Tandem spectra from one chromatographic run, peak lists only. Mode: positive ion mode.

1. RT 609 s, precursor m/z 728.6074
top (>50%): [550.4614, 549.9586, 549.4532, 370.3016]
high (15-50%): [577.5146, 550.9568, 400.2909, 399.2943, 371.3044, 370.8007, 237.1712, 184.0735]
mid (4-15%): [686.4376, 685.4446, 455.3144, 401.2998, 372.3086, 371.8048]

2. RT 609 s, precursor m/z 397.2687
top (>50%): [378.2909]
high (15-50%): [378.7916]
mid (4-15%): [379.2960, 360.2518, 359.2469, 341.2367, 323.2269, 245.1611, 223.0517, 131.0025, 112.0285]

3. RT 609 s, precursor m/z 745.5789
top (>50%): [383.3049, 382.3030, 381.2978]
high (15-50%): [384.3092]
mid (4-15%): [743.5772, 742.5707, 741.5673, 564.9082]

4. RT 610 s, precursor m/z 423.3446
top (>50%): [423.3461]
mid (4-15%): [421.2285, 310.2409, 161.0564, 161.0295]

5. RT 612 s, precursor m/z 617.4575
top (>50%): [617.4595]
mid (4-15%): [615.4899, 615.3224, 554.2114, 390.8544, 341.2274, 323.2359, 259.9404, 258.2713, 256.2698]

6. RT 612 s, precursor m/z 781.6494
top (>50%): [423.3432]
high (15-50%): [424.3509, 184.0748]
mid (4-15%): [779.5271, 739.5736, 606.4943, 604.4761, 577.4266, 576.4222, 427.2885, 425.3514, 417.3190, 398.7572, 397.2632, 288.9269, 185.0773, 161.0320, 125.0031]

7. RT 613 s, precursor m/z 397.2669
top (>50%): [378.7909, 378.2890]
high (15-50%): [379.2910, 359.2458, 341.2363]
mid (4-15%): [342.2394, 341.3015, 323.2207, 245.1606, 223.0497, 149.0110, 131.0024, 112.0282]

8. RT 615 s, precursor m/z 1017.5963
top (>50%): [659.2855]
high (15-50%): [660.2916, 381.2997]
mid (4-15%): [665.5287, 663.1852, 661.2883, 661.1857, 658.8232, 627.1613, 592.1595, 587.1489, 424.0530, 302.8896, 284.7400, 253.1735]

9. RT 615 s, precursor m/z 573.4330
top (>50%): [573.4365]
mid (4-15%): [549.3787, 527.2437, 527.2061, 511.2369, 472.2092, 453.1671, 391.2915, 347.1596, 341.2438, 277.0907, 246.9471]

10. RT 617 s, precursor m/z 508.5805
top (>50%): [508.5802]
high (15-50%): [465.2506]
mid (4-15%): [505.8960, 466.2385, 465.3032, 382.8771, 381.3045, 378.2899, 359.2349, 270.3161, 245.1629, 223.0512, 212.1481, 149.0118, 147.1170]
low (<4%): [409.2202, 198.9875, 136.9334]

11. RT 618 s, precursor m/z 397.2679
top (>50%): [378.7904, 378.2895]
high (15-50%): [245.1616]
mid (4-15%): [379.3317, 379.2907, 359.2487, 342.2379, 341.2365, 331.2180, 323.2245, 267.2694, 223.0491, 208.1496, 149.0149, 131.0029, 112.0277, 109.1056, 88.0184]

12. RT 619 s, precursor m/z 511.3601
top (>50%): [511.3624, 508.5811]
high (15-50%): [509.5862, 465.2502, 198.9903]
mid (4-15%): [509.8400, 509.6557, 509.3165, 483.2650, 466.2511, 379.7842, 378.7913, 378.2878, 377.0646, 342.2366, 323.2224, 270.3114, 245.1007]

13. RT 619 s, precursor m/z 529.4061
top (>50%): [529.4073]
mid (4-15%): [527.2211, 509.3451, 205.7637]

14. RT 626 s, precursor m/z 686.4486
top (>50%): [686.4484]
mid (4-15%): [684.4813, 683.9810, 619.5158, 325.2318]
low (<4%): [549.4772, 488.7163, 467.5364, 329.0992, 276.1682, 269.2749, 265.2457, 260.9262, 184.0770, 109.1057]

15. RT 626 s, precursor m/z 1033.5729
top (>50%): [676.2706, 675.2637]
high (15-50%): [677.2670, 407.1405, 381.2968]
mid (4-15%): [1033.5662, 693.2757, 385.2334, 382.3009]

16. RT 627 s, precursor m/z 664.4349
top (>50%): [664.4384]
mid (4-15%): [662.5078, 661.4940, 523.4742, 503.5068, 495.2721, 381.2939, 337.2283, 313.2776, 299.2526]
low (<4%): [627.0684, 607.3973, 471.2007, 382.2983, 377.2506, 358.9343, 265.2632]

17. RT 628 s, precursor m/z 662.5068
top (>50%): [662.5038, 523.4833, 369.3624, 320.8981, 313.2769, 253.2787]
high (15-50%): [299.2490]

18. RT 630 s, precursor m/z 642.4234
top (>50%): [642.4229]
low (<4%): [640.4833, 640.4286, 639.9550, 631.9210, 606.3740, 579.2101, 575.2003, 548.8301, 537.2081, 502.8582, 472.1931, 455.2571, 392.8571, 122.0501]

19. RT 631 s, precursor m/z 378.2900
top (>50%): [378.2885]
high (15-50%): [359.2505, 323.2242, 223.0511, 112.0294]
mid (4-15%): [342.2635, 245.1528]

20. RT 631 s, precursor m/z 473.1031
top (>50%): [471.1040]
high (15-50%): [473.1030, 172.1149, 116.0522]
mid (4-15%): [288.0338, 268.0325, 128.1509]

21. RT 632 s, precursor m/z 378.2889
top (>50%): [378.2897]
high (15-50%): [341.2378, 323.2248, 130.9976]
mid (4-15%): [375.2599, 365.2764, 360.2606, 359.2465, 334.9117, 332.2193, 240.9202, 223.0493, 189.0067, 149.0124, 112.0294]

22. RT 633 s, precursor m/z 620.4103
top (>50%): [620.4133]
low (<4%): [618.4571, 617.4496, 559.2120, 526.8411]

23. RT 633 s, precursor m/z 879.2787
top (>50%): [473.1028, 471.1055]
high (15-50%): [474.1051, 472.1122, 172.1153]
mid (4-15%): [475.0978, 466.5370, 286.9933, 174.1122, 128.1440]

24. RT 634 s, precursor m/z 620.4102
top (>50%): [620.4109]
mid (4-15%): [617.4507]
low (<4%): [618.4628, 342.2378]

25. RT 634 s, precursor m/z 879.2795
top (>50%): [473.1033, 471.1053]
high (15-50%): [472.1045, 172.1165]
mid (4-15%): [657.7697, 625.7689, 602.1618, 524.8170, 475.0910, 474.1065, 473.1623, 382.3010, 381.2952, 286.9943, 215.1394, 128.1468, 116.0529]

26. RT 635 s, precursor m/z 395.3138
top (>50%): [395.3144]
high (15-50%): [393.2092, 378.2882, 359.2492]
mid (4-15%): [392.3103, 378.7960, 343.1959, 342.2440, 341.2366, 332.2579, 323.2380, 264.2814, 187.0460, 184.0658, 118.9248, 112.0101, 109.1069]

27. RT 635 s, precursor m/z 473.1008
top (>50%): [473.1042, 471.1075]
high (15-50%): [172.1169, 116.0536]
mid (4-15%): [471.3387, 370.8848, 331.2238, 190.0662, 173.1243, 128.1431]

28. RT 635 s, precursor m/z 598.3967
top (>50%): [598.3984]
mid (4-15%): [595.4831, 595.4443, 595.4043, 595.3575, 551.8245, 393.3004, 381.2985, 327.9294, 323.8368, 226.9608, 102.0710]

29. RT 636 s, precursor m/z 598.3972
top (>50%): [598.3981]
low (<4%): [596.8122, 596.3751, 595.3832, 562.3607, 511.2445, 498.7958, 184.0849]

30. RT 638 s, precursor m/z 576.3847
top (>50%): [576.3862]
mid (4-15%): [573.4185, 510.8104, 476.1890, 322.9068]
low (<4%): [534.2593, 529.8342, 527.2486, 506.8427, 288.9130]

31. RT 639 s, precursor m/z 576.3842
top (>50%): [576.3837]
low (<4%): [574.5131, 573.4355, 573.3842, 573.3152, 573.2812, 533.2292, 531.1078, 507.8542, 471.2047, 464.3393, 396.7937, 392.8557, 370.8705, 330.8882, 329.2337, 220.9334, 198.9868]

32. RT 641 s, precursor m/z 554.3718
top (>50%): [554.3698]
mid (4-15%): [245.1519]
low (<4%): [552.6234, 551.9150, 551.6329, 549.7424, 490.2206, 464.3379, 433.2511, 387.2295, 378.7838, 378.2928, 359.2574, 312.8819, 240.9169, 223.0549, 170.0463, 149.0117]

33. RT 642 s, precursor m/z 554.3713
top (>50%): [554.3724]
low (<4%): [552.3890, 551.6324, 551.3643, 491.8407, 444.8666, 419.3022, 378.2997, 378.2737, 371.3060, 308.9076, 297.2348, 254.1684, 245.1610, 223.0442, 112.0374]

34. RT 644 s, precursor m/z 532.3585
top (>50%): [532.3571]
mid (4-15%): [530.5139, 529.4025]
low (<4%): [530.8362, 530.4065, 529.8383, 529.5557, 514.2784, 471.2044, 465.2158, 330.2458, 329.2407, 314.0559, 268.1751, 120.0857, 102.0709]

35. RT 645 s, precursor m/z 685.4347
top (>50%): [685.4332]
high (15-50%): [329.2445]
mid (4-15%): [607.4764, 540.3544, 532.8707, 532.3560, 382.2959, 381.2949, 330.2380, 323.2270, 184.0733]
low (<4%): [619.5311]

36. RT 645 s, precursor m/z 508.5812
top (>50%): [508.5813]
mid (4-15%): [506.2318, 466.2459, 381.3102, 254.2544]
low (<4%): [465.2487, 460.8428, 439.1606, 256.2861]

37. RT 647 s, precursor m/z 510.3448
top (>50%): [510.3444, 508.5804]
mid (4-15%): [465.2502]

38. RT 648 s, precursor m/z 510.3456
top (>50%): [510.3442, 508.5811]
mid (4-15%): [507.5474, 465.2513]

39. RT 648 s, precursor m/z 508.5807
top (>50%): [508.5833]
mid (4-15%): [506.5279, 471.1168, 465.2476, 431.2543, 422.8149, 373.2243, 189.0966]

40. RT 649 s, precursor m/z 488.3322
top (>50%): [488.3331]
mid (4-15%): [485.3816, 444.8910, 440.8283, 359.2561, 354.8842, 343.2432, 341.2391, 308.8967, 288.9203, 280.9087, 240.9166, 222.9163]

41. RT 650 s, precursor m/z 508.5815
top (>50%): [508.5804]
mid (4-15%): [506.8176, 506.5651, 465.2611, 342.8978, 256.2968]
low (<4%): [270.3282]

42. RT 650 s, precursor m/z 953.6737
top (>50%): [953.6751]
mid (4-15%): [671.1323, 591.4973, 289.1598]

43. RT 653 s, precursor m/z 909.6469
top (>50%): [909.6445]
mid (4-15%): [708.7616, 690.7183, 689.3079]
low (<4%): [549.3524]

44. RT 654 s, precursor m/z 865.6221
top (>50%): [865.6249]
mid (4-15%): [477.3119, 466.5329, 465.2217, 134.1174]

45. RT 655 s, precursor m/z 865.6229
top (>50%): [865.6238]
low (<4%): [834.3702, 737.6460, 726.5295, 663.7007, 641.7504, 615.4808, 576.2426, 548.8824, 511.2565, 507.1420, 506.3158, 477.3140, 473.0956, 392.8558, 184.1745]

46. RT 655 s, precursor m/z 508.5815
top (>50%): [508.5827]
mid (4-15%): [506.8688, 505.3790, 465.2548, 460.8056, 410.8682, 397.2828, 381.3114, 325.8699]
low (<4%): [398.8673, 392.8721, 370.8801]

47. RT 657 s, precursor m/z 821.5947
top (>50%): [821.5957]
mid (4-15%): [754.5346, 598.4244, 578.9031, 552.5457, 431.3785, 338.8952, 283.2022, 184.0748]
low (<4%): [819.4990, 817.5397, 508.6117, 239.2406, 226.9511, 146.9849]

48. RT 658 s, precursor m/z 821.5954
top (>50%): [821.5916]
mid (4-15%): [753.5285]
low (<4%): [818.6877, 641.4946, 571.4746, 549.4815, 381.2867, 184.0764, 146.9763]

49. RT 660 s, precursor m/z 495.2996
top (>50%): [495.3007]
mid (4-15%): [492.5432, 457.1384, 455.1027, 400.8566, 395.2941, 367.2854, 242.2796]
low (<4%): [226.9563]

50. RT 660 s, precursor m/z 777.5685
top (>50%): [777.5657]
high (15-50%): [393.3003, 184.0745, 146.9849]
mid (4-15%): [775.6604, 775.5463, 774.6523, 721.4645, 598.4771, 597.4746, 585.4650, 576.5101, 575.4957, 414.2725, 413.2609, 226.0311]
low (<4%): [497.3089, 394.3037]

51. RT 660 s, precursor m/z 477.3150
top (>50%): [409.3283]
high (15-50%): [410.3340]
mid (4-15%): [477.3126, 475.4101, 475.3253, 475.2965, 463.2434, 431.3163, 413.2719, 410.8888, 362.2122]

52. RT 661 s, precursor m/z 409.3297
top (>50%): [409.3306]
low (<4%): [407.3413, 407.2986, 406.8361, 406.3227, 387.2901, 369.2659, 301.1406, 259.1807, 171.0056, 108.0222]

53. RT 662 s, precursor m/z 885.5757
top (>50%): [495.3014]
high (15-50%): [496.3045, 413.2667]
mid (4-15%): [885.5776, 497.3022, 494.5641, 452.3782, 414.2712]

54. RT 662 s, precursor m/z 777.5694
top (>50%): [777.5724]
mid (4-15%): [721.4783, 640.7524, 598.5187, 597.4805, 575.5052, 555.3019, 414.8393, 393.2966, 391.2814, 305.1682, 268.1735, 263.1430, 184.0710, 146.9835]
low (<4%): [576.4915, 413.2633, 147.9864]

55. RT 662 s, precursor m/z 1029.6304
top (>50%): [643.2944]
high (15-50%): [644.2966, 413.2668]
mid (4-15%): [1029.6337, 645.2994, 414.2735, 301.1397]

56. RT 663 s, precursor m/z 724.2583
top (>50%): [683.2326]
high (15-50%): [685.2320, 684.2358, 667.2018]
mid (4-15%): [724.2610, 686.2344, 685.4348, 670.1948, 669.2026, 668.2056, 629.1635, 627.1686, 184.0738]

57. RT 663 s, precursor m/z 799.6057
top (>50%): [413.2674]
high (15-50%): [414.2729, 409.3341]
mid (4-15%): [797.6281, 736.7619, 660.4811, 654.5582, 445.2763, 415.2651, 411.3395, 410.3342, 184.0782]

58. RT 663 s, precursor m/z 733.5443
top (>50%): [733.5441]
mid (4-15%): [591.5657, 377.3354, 300.8805, 184.0732]
low (<4%): [730.4797, 578.5145, 564.5412, 392.8550, 376.9145, 184.1040]

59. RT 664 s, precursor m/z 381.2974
top (>50%): [381.2974]
mid (4-15%): [352.2973, 198.9802, 161.1497, 149.0096]

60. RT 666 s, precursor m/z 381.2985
top (>50%): [381.2983]
mid (4-15%): [372.2796]

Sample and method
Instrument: maXis
Study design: Subgingival and supragingival biofilms from adults with chronic periodontitis were sampled before and after a sodium hypochlorite or water rinse. Metabolite profiles were measured by LC-MS/MS and related to pocket depth and treatment over three visits.
Clinical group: chronic periodontitis
Time: month 3 (visit 3)
Method: C18 reversed-phase UPLC, maXis Q-TOF, positive ESI
Dataset: Periodontitis
MassIVE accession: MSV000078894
